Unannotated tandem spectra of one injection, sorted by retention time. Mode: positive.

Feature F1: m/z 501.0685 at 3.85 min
- TOP, over 50%: 175.121 / 217.133 / 226.119 / 244.129 / 245.130 / 262.118 / 323.689 / 337.148 / 359.169 / 402.247
- HIGH, 20 to 50%: 209.090 / 227.121 / 228.135 / 229.135 / 271.176 / 286.175 / 288.204 / 324.187 / 355.161 / 360.172 / 368.196 / 385.219 / 387.735 / 388.732 / 403.244 / 459.909 / 491.759 / 492.253

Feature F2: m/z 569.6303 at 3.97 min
- TOP, over 50%: 244.129
- HIGH, 20 to 50%: 227.176 / 343.197
- MID, 5 to 20%: 197.128 / 199.180 / 227.104 / 245.131 / 246.143 / 344.198
- LOW, up to 5%: 147.080 / 169.135 / 200.180 / 201.123 / 204.104 / 213.126 / 228.175 / 258.148 / 270.143 / 272.162 / 326.247 / 329.187 / 513.266

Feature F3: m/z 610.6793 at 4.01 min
- TOP, over 50%: 253.130
- HIGH, 20 to 50%: 235.119
- MID, 5 to 20%: 207.123 / 254.132
- LOW, up to 5%: 156.078 / 231.114 / 255.136 / 259.107 / 330.180 / 352.195 / 358.175

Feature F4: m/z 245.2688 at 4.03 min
- TOP, over 50%: 154.075 / 172.112 / 217.134
- MID, 5 to 20%: 153.068 / 155.079 / 173.115 / 189.139 / 199.123 / 200.106 / 218.137 / 228.102

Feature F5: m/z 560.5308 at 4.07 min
- TOP, over 50%: 173.093
- HIGH, 20 to 50%: 336.155
- MID, 5 to 20%: 174.095 / 197.128 / 211.144 / 223.110 / 225.123 / 226.123 / 227.173 / 229.114 / 245.130 / 247.146 / 275.132 / 294.183 / 337.157 / 341.179 / 341.218 / 365.186 / 384.208 / 388.185 / 404.219 / 436.217 / 437.249 / 439.219 / 478.266 / 499.223 / 541.195 / 552.788

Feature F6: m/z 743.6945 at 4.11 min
- TOP, over 50%: 237.135
- HIGH, 20 to 50%: 244.130 / 337.204 / 342.202 / 445.184 / 462.210 / 463.213 / 479.235 / 501.278 / 518.304 / 520.266 / 550.308 / 560.272 / 579.783 / 596.319
- MID, 5 to 20%: 372.700 / 391.198 / 431.221 / 440.232 / 474.760 / 528.273 / 536.270 / 551.301 / 561.278 / 591.285 / 606.305 / 610.311 / 687.359

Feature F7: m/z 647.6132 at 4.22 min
- TOP, over 50%: 233.167 / 260.196 / 270.144 / 274.140 / 388.149 / 407.260 / 542.292
- HIGH, 20 to 50%: 261.124 / 285.134 / 321.183 / 530.799

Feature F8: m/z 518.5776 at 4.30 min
- TOP, over 50%: 231.113 / 260.197
- HIGH, 20 to 50%: 242.187 / 259.108
- MID, 5 to 20%: 147.115 / 232.118 / 233.165 / 261.200 / 344.196 / 345.202 / 354.176 / 355.179 / 372.191 / 407.265 / 417.249 / 500.288
- LOW, up to 5%: 186.090 / 252.172 / 260.109 / 261.123 / 261.160 / 285.139 / 369.193 / 372.229 / 408.267 / 439.268 / 501.267 / 516.304

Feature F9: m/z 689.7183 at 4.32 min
- TOP, over 50%: 354.177 / 439.267 / 467.261
- HIGH, 20 to 50%: 336.166 / 440.269 / 468.264 / 586.334 / 614.328
- MID, 5 to 20%: 223.108 / 297.156 / 326.182 / 342.202 / 355.180 / 444.224 / 469.264 / 501.245 / 521.307 / 587.335 / 615.331 / 616.330 / 671.349
- LOW, up to 5%: 298.158 / 318.180 / 337.168 / 340.193 / 441.271 / 445.226 / 596.318

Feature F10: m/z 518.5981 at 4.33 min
- TOP, over 50%: 231.113 / 260.197
- HIGH, 20 to 50%: 232.116 / 247.144 / 259.107 / 467.262
- MID, 5 to 20%: 213.124 / 225.129 / 226.156 / 240.140 / 242.189 / 344.195 / 407.267

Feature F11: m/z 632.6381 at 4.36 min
- TOP, over 50%: 354.177 / 439.266 / 467.261
- HIGH, 20 to 50%: 297.156 / 336.167 / 355.179 / 373.150 / 440.268 / 468.264
- MID, 5 to 20%: 260.196 / 279.143 / 298.160 / 299.207 / 326.182 / 328.133 / 356.181 / 382.244 / 410.238 / 422.241 / 441.270 / 443.213 / 464.286 / 469.264 / 485.271 / 557.304 / 586.331 / 614.325 / 616.315

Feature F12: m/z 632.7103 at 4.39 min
- TOP, over 50%: 354.178 / 439.266 / 467.261
- HIGH, 20 to 50%: 297.156 / 336.166 / 355.181 / 440.269 / 468.263
- MID, 5 to 20%: 240.135 / 244.128 / 284.161 / 326.183 / 337.170 / 356.179 / 382.245 / 410.240 / 437.765 / 441.273 / 464.283 / 469.266 / 485.270 / 505.278 / 518.222 / 529.313 / 586.335 / 598.303 / 614.328 / 615.324

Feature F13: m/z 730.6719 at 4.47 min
- TOP, over 50%: 237.136 / 501.284 / 583.319
- HIGH, 20 to 50%: 226.154 / 244.131 / 279.133 / 325.187 / 326.193 / 336.202 / 339.167 / 340.156 / 409.244 / 449.219 / 466.240 / 486.225 / 498.220 / 502.249 / 502.282 / 516.240 / 518.306 / 537.315 / 565.304 / 686.363 / 687.358 / 727.372 / 728.305 / 728.362 / 728.396

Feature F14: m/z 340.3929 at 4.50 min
- TOP, over 50%: 303.144
- HIGH, 20 to 50%: 225.171 / 251.103 / 271.176 / 320.171
- MID, 5 to 20%: 157.110 / 169.133 / 181.135 / 200.139 / 211.144 / 233.129 / 234.077 / 242.198 / 244.099 / 245.183 / 253.168 / 261.125 / 284.137 / 288.203 / 292.181 / 304.147 / 305.148 / 322.129 / 338.182

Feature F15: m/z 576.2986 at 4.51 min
- TOP, over 50%: 261.123 / 360.192
- HIGH, 20 to 50%: 197.129 / 233.128 / 270.109 / 296.198 / 341.181 / 369.175 / 413.275 / 431.264 / 459.260
- MID, 5 to 20%: 169.133 / 183.152 / 217.155 / 234.133 / 252.099 / 256.164 / 297.154 / 297.201 / 323.170 / 324.171 / 342.184 / 361.194 / 370.180 / 401.218 / 410.239 / 574.280 / 576.293

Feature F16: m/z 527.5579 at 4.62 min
- TOP, over 50%: 249.098
- HIGH, 20 to 50%: 221.104 / 396.165
- MID, 5 to 20%: 250.101 / 279.171 / 368.172 / 397.167
- LOW, up to 5%: 197.127 / 201.124 / 211.145 / 222.106 / 229.118 / 231.171 / 244.128 / 245.134 / 247.106 / 251.103 / 271.148 / 284.198 / 313.127 / 328.222 / 340.146 / 369.172 / 397.205 / 414.177 / 415.179 / 416.230 / 509.248

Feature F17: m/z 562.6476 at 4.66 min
- TOP, over 50%: 187.108
- HIGH, 20 to 50%: 229.118 / 334.176
- MID, 5 to 20%: 188.111 / 201.123 / 217.133 / 230.122 / 245.128 / 330.181 / 335.180 / 376.186
- LOW, up to 5%: 199.182 / 211.146 / 213.159 / 234.167 / 235.108 / 246.134 / 249.161 / 261.159 / 273.123 / 326.168 / 336.183 / 343.194 / 348.191 / 350.171 / 358.212 / 388.147 / 473.238

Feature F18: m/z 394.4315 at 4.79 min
- TOP, over 50%: 235.108
- MID, 5 to 20%: 189.103 / 217.097 / 218.082 / 236.111 / 279.170
- LOW, up to 5%: 176.071 / 219.087 / 239.106 / 245.093 / 263.103 / 348.165

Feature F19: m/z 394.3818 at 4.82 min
- TOP, over 50%: 235.108
- HIGH, 20 to 50%: 201.124
- MID, 5 to 20%: 166.087 / 176.073 / 202.127 / 217.098 / 218.082 / 236.112 / 237.116 / 239.104 / 245.091 / 263.105 / 279.169 / 378.235 / 392.228

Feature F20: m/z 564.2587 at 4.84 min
- TOP, over 50%: 233.129 / 261.124 / 368.160 / 465.212
- HIGH, 20 to 50%: 197.129 / 205.097 / 360.192 / 466.215
- MID, 5 to 20%: 169.135 / 188.071 / 198.131 / 234.131 / 262.127 / 279.135 / 369.164
- LOW, up to 5%: 206.100 / 233.164 / 237.096 / 249.099 / 263.137 / 298.176 / 322.154 / 350.173 / 361.196 / 376.223 / 378.201 / 447.202 / 467.215

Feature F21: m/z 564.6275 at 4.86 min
- TOP, over 50%: 233.129 / 261.124 / 368.161 / 465.213
- HIGH, 20 to 50%: 197.128 / 205.098 / 360.191 / 369.163 / 466.216
- MID, 5 to 20%: 169.134 / 234.133 / 262.126
- LOW, up to 5%: 188.071 / 198.131 / 211.144 / 215.138 / 245.129 / 246.141 / 270.142 / 279.134 / 298.176 / 323.138 / 350.169 / 361.196 / 370.166 / 378.204 / 441.311 / 467.219

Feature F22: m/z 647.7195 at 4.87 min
- TOP, over 50%: 249.160 / 260.161 / 388.186
- HIGH, 20 to 50%: 261.163 / 389.189 / 473.275
- MID, 5 to 20%: 147.077 / 197.128 / 201.123 / 225.123 / 243.136 / 250.163 / 277.154 / 316.149 / 360.191 / 361.194 / 368.159 / 376.218 / 423.222 / 439.211 / 465.214 / 474.277 / 475.280 / 501.271 / 502.274 / 564.280 / 644.355 / 645.366

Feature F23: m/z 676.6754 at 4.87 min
- TOP, over 50%: 341.108 / 426.198
- HIGH, 20 to 50%: 454.193
- MID, 5 to 20%: 223.108 / 238.083 / 258.145 / 313.114 / 342.111 / 408.188 / 427.201 / 455.195 / 601.258
- LOW, up to 5%: 230.079 / 233.165 / 244.129 / 261.161 / 286.139 / 336.192 / 340.126 / 343.112 / 362.186 / 409.190 / 428.206 / 445.220 / 473.273 / 573.264 / 574.272 / 602.267

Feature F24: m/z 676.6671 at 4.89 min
- TOP, over 50%: 341.108 / 426.197 / 454.192
- HIGH, 20 to 50%: 427.202
- MID, 5 to 20%: 223.107 / 258.145 / 313.113 / 342.111 / 408.186 / 455.195 / 601.264
- LOW, up to 5%: 230.075 / 233.165 / 238.084 / 240.134 / 261.160 / 343.114 / 346.151 / 348.742 / 409.190 / 494.254 / 520.260 / 534.777 / 589.302 / 602.260 / 658.271 / 667.292 / 674.355

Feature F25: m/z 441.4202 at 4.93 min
- TOP, over 50%: 169.133 / 197.129 / 328.223
- HIGH, 20 to 50%: 211.145 / 231.170 / 329.227
- MID, 5 to 20%: 183.150 / 188.071 / 207.113 / 213.160 / 215.140 / 223.148 / 229.157 / 230.160 / 232.174 / 249.160 / 250.162 / 283.144 / 295.165 / 310.213 / 400.728 / 419.750 / 434.246
- LOW, up to 5%: 185.167 / 212.145 / 244.130 / 300.070 / 348.744

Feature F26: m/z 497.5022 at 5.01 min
- TOP, over 50%: 217.134 / 245.128
- HIGH, 20 to 50%: 235.108 / 253.118 / 332.160
- MID, 5 to 20%: 207.112 / 218.138 / 246.132 / 333.164 / 350.171 / 382.178 / 400.186 / 479.229
- LOW, up to 5%: 166.087 / 167.089 / 199.069 / 208.116 / 217.105 / 236.110 / 254.122 / 263.104 / 268.168 / 284.140 / 322.178 / 383.179 / 383.209 / 401.188

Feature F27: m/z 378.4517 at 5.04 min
- TOP, over 50%: 219.149
- HIGH, 20 to 50%: 231.171
- MID, 5 to 20%: 201.119 / 220.153 / 232.172 / 247.144 / 265.117 / 372.207
- LOW, up to 5%: 211.144 / 233.165

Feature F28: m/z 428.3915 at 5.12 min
- TOP, over 50%: 235.108
- MID, 5 to 20%: 189.102 / 218.081 / 236.113
- LOW, up to 5%: 166.086 / 176.072 / 211.181 / 215.139 / 217.098 / 236.972 / 237.115 / 245.091 / 263.102 / 313.155

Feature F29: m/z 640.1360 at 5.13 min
- TOP, over 50%: 388.193 / 451.264
- HIGH, 20 to 50%: 227.067 / 288.203 / 323.100 / 348.198 / 356.108 / 388.695 / 408.190 / 452.271 / 567.168 / 584.194 / 598.333 / 631.273
- MID, 5 to 20%: 175.119 / 229.155 / 235.107 / 245.128 / 311.139 / 348.699 / 389.106 / 389.197 / 425.130 / 469.165 / 539.169 / 549.156 / 599.339 / 631.780

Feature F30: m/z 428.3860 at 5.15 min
- TOP, over 50%: 235.108
- MID, 5 to 20%: 166.088 / 189.103 / 217.095 / 218.080 / 236.111 / 263.106 / 313.153
- LOW, up to 5%: 176.072 / 197.129 / 198.124 / 199.181 / 227.175 / 245.094 / 365.193 / 385.244 / 412.227

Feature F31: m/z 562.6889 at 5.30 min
- TOP, over 50%: 300.192
- HIGH, 20 to 50%: 235.107
- MID, 5 to 20%: 169.098 / 203.138 / 247.112 / 259.107 / 263.102 / 301.196 / 304.130 / 360.157
- LOW, up to 5%: 175.091 / 215.140 / 217.137 / 229.121 / 233.128 / 236.112 / 245.129 / 248.115 / 261.123 / 264.105 / 271.170 / 302.199 / 342.146 / 360.194 / 413.181 / 447.260 / 543.285 / 546.773

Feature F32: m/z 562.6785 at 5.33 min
- TOP, over 50%: 300.192
- HIGH, 20 to 50%: 235.107
- MID, 5 to 20%: 169.098 / 203.139 / 263.102 / 301.195 / 360.155
- LOW, up to 5%: 187.107 / 197.129 / 201.124 / 227.174 / 229.118 / 233.127 / 236.109 / 245.130 / 247.110 / 261.122 / 270.146 / 279.133 / 302.198 / 304.132 / 361.159 / 376.186 / 413.182 / 415.704 / 431.725 / 438.204 / 465.213

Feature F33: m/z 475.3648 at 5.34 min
- TOP, over 50%: 229.154
- HIGH, 20 to 50%: 183.150 / 211.144 / 230.158 / 245.128 / 362.207
- MID, 5 to 20%: 169.135 / 197.129 / 201.105 / 212.147 / 213.159 / 217.134 / 219.149 / 247.142 / 260.194 / 263.139 / 265.155 / 279.171 / 283.144 / 300.156 / 310.213 / 328.705 / 358.211 / 363.212 / 369.214 / 376.221 / 377.226 / 397.208

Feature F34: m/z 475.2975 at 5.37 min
- TOP, over 50%: 229.155
- MID, 5 to 20%: 217.134 / 219.149 / 230.157 / 245.129 / 247.143 / 283.144 / 376.222
- LOW, up to 5%: 183.150 / 197.128 / 211.144 / 220.154 / 246.133 / 279.168 / 313.152 / 329.147 / 330.159 / 358.211 / 377.223 / 475.291

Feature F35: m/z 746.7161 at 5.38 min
- TOP, over 50%: 261.160 / 465.208 / 482.235 / 599.311
- HIGH, 20 to 50%: 229.154 / 244.130 / 274.140 / 322.185 / 360.226 / 361.233 / 387.218 / 483.235 / 581.306 / 729.352
- MID, 5 to 20%: 173.094 / 211.146 / 233.166 / 237.100 / 302.101 / 350.178 / 357.215 / 363.734 / 466.212 / 473.311 / 564.280 / 600.321 / 743.385 / 744.378

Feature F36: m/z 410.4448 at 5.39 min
- TOP, over 50%: 263.139
- HIGH, 20 to 50%: 217.134 / 264.142
- MID, 5 to 20%: 192.102 / 223.107 / 250.192 / 278.188

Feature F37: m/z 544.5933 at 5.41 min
- TOP, over 50%: 173.093
- HIGH, 20 to 50%: 320.160
- MID, 5 to 20%: 174.097 / 197.129 / 217.134 / 225.123 / 245.128 / 321.162
- LOW, up to 5%: 229.152 / 235.106 / 258.161 / 279.168 / 298.173 / 299.141 / 314.209 / 316.163 / 344.195 / 372.191 / 410.203 / 447.183 / 475.293 / 504.263 / 516.247 / 533.632

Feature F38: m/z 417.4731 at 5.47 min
- TOP, over 50%: 258.160
- HIGH, 20 to 50%: 186.127 / 187.087 / 241.135 / 259.163
- MID, 5 to 20%: 159.093 / 170.060 / 196.112 / 211.145 / 213.139 / 229.137 / 231.171 / 242.134 / 259.140 / 269.129 / 270.134 / 284.103 / 287.161

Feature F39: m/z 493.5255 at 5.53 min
- TOP, over 50%: 235.108 / 263.103
- HIGH, 20 to 50%: 231.171
- MID, 5 to 20%: 166.083 / 187.144 / 215.139 / 217.099 / 217.135 / 219.147 / 233.164 / 235.142 / 236.111 / 264.107 / 265.106 / 279.170 / 315.206
- LOW, up to 5%: 201.126 / 209.132 / 211.145 / 267.130 / 316.163

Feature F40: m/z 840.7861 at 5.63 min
- TOP, over 50%: 497.239
- HIGH, 20 to 50%: 245.129 / 344.120 / 424.146 / 498.241 / 675.272
- MID, 5 to 20%: 217.134 / 230.078 / 316.126 / 327.094 / 332.161 / 345.121 / 359.171 / 425.147 / 441.173 / 479.227 / 543.219 / 560.245 / 571.213 / 572.216 / 588.241 / 589.243 / 611.280 / 657.261 / 658.246 / 676.273 / 726.310 / 823.328

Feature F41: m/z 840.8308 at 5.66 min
- TOP, over 50%: 497.237
- HIGH, 20 to 50%: 245.129 / 344.120 / 424.145 / 498.241 / 588.239 / 675.273
- MID, 5 to 20%: 217.133 / 229.157 / 230.078 / 253.121 / 299.097 / 316.124 / 332.161 / 345.107 / 359.172 / 400.188 / 441.171 / 560.245 / 571.214 / 611.283 / 658.243 / 659.253 / 726.307 / 823.327 / 824.326 / 837.461 / 838.462

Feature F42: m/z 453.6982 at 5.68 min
- TOP, over 50%: 229.155
- HIGH, 20 to 50%: 183.150 / 211.145 / 342.238
- MID, 5 to 20%: 197.129 / 230.158 / 245.186 / 279.150 / 343.244
- LOW, up to 5%: 156.080 / 199.180 / 212.148 / 227.175 / 229.094 / 251.155 / 258.163 / 261.156 / 280.107 / 307.130 / 322.178 / 324.226

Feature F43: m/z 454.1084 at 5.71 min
- TOP, over 50%: 229.155
- HIGH, 20 to 50%: 183.149 / 211.144 / 342.238
- MID, 5 to 20%: 166.122 / 167.127 / 184.151 / 197.130 / 212.150 / 223.144 / 227.115 / 227.177 / 230.158 / 241.135 / 245.188 / 251.153 / 258.161 / 260.199 / 279.149 / 279.206 / 307.132 / 324.227 / 343.242

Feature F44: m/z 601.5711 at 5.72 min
- TOP, over 50%: 217.134 / 323.134 / 376.223
- HIGH, 20 to 50%: 245.129 / 278.113 / 279.170 / 295.140 / 377.226 / 442.207
- MID, 5 to 20%: 187.108 / 195.077 / 198.091 / 209.057 / 218.137 / 226.083 / 229.156 / 298.121 / 306.109 / 324.138 / 385.148 / 425.182 / 426.182 / 443.207 / 456.214 / 470.203 / 471.207 / 584.268 / 599.311

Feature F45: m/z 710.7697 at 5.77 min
- TOP, over 50%: 464.287 / 492.282
- HIGH, 20 to 50%: 351.202 / 379.197 / 465.289 / 591.349
- MID, 5 to 20%: 183.150 / 227.177 / 240.171 / 268.165 / 352.206 / 380.200 / 429.269 / 493.284 / 563.354 / 564.357 / 592.352
- LOW, up to 5%: 211.145 / 219.136 / 282.220 / 310.212 / 339.239 / 367.234 / 368.221 / 466.291 / 486.292 / 494.287 / 692.397

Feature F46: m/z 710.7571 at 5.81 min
- TOP, over 50%: 379.197 / 464.286 / 492.281
- HIGH, 20 to 50%: 351.203 / 465.288 / 493.283 / 591.349
- MID, 5 to 20%: 183.150 / 227.176 / 240.171 / 268.166 / 352.205 / 380.200 / 429.270 / 563.354 / 564.358 / 592.352 / 692.394
- LOW, up to 5%: 201.124 / 211.144 / 219.134 / 282.217 / 310.211 / 339.239 / 367.233 / 381.207 / 466.292 / 486.289

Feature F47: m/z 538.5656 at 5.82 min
- TOP, over 50%: 308.161 / 328.223
- HIGH, 20 to 50%: 169.134 / 197.129
- MID, 5 to 20%: 183.113 / 198.131 / 211.108 / 225.124 / 231.171 / 309.163 / 329.225 / 379.234 / 407.229 / 464.284 / 492.282
- LOW, up to 5%: 170.138 / 200.140 / 212.110 / 227.177 / 232.173 / 234.123 / 311.129 / 313.154 / 314.161 / 328.269 / 330.225 / 380.238 / 493.282

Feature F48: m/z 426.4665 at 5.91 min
- TOP, over 50%: 233.165 / 267.149 / 279.170
- MID, 5 to 20%: 166.086 / 188.070 / 234.168 / 268.154 / 280.173 / 295.144
- LOW, up to 5%: 261.161

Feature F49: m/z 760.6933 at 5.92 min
- TOP, over 50%: 465.207 / 482.234
- HIGH, 20 to 50%: 362.171 / 461.239 / 483.240 / 613.327
- MID, 5 to 20%: 215.102 / 229.120 / 247.146 / 261.161 / 279.171 / 317.147 / 322.187 / 350.181 / 363.172 / 367.211 / 410.252 / 437.211 / 462.243 / 463.249 / 466.212 / 484.237 / 550.294 / 574.322 / 595.319 / 614.331 / 743.370 / 758.414

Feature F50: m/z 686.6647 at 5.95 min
- TOP, over 50%: 268.165 / 328.223 / 385.244
- HIGH, 20 to 50%: 211.144 / 240.171 / 256.108 / 329.226 / 359.134 / 569.270
- MID, 5 to 20%: 155.082 / 183.148 / 231.170 / 269.166 / 274.120 / 275.125 / 302.112 / 339.238 / 370.175 / 383.169 / 386.246 / 456.186 / 523.267 / 541.275 / 542.280 / 570.275 / 571.323 / 640.344 / 668.336

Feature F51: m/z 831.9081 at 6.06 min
- TOP, over 50%: 376.187 / 475.255
- HIGH, 20 to 50%: 244.129 / 377.189 / 476.257 / 588.339
- MID, 5 to 20%: 229.118 / 247.145 / 357.213 / 447.259 / 477.260 / 589.341
- LOW, up to 5%: 219.149 / 230.122 / 245.132 / 331.165 / 360.227 / 378.194 / 388.224 / 416.233 / 448.262 / 489.270 / 560.343

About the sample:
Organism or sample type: Sorangium cellulosum
Instrument: maXis 4G
Preparation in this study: Culture extracts (pools of three biological replicates) and medium blank extracts; LC-MS on maXis 4G qTOF, auto-MS2 versus SPL-MS2 acquisition.
This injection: medium: H medium; extract: culture extract; strain: So ceGT47; method: auto-MS2
Data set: Sorangium cellulosum So ce38 and So ceGT47, various media, auto-MS2 and SPL-MS2
Repository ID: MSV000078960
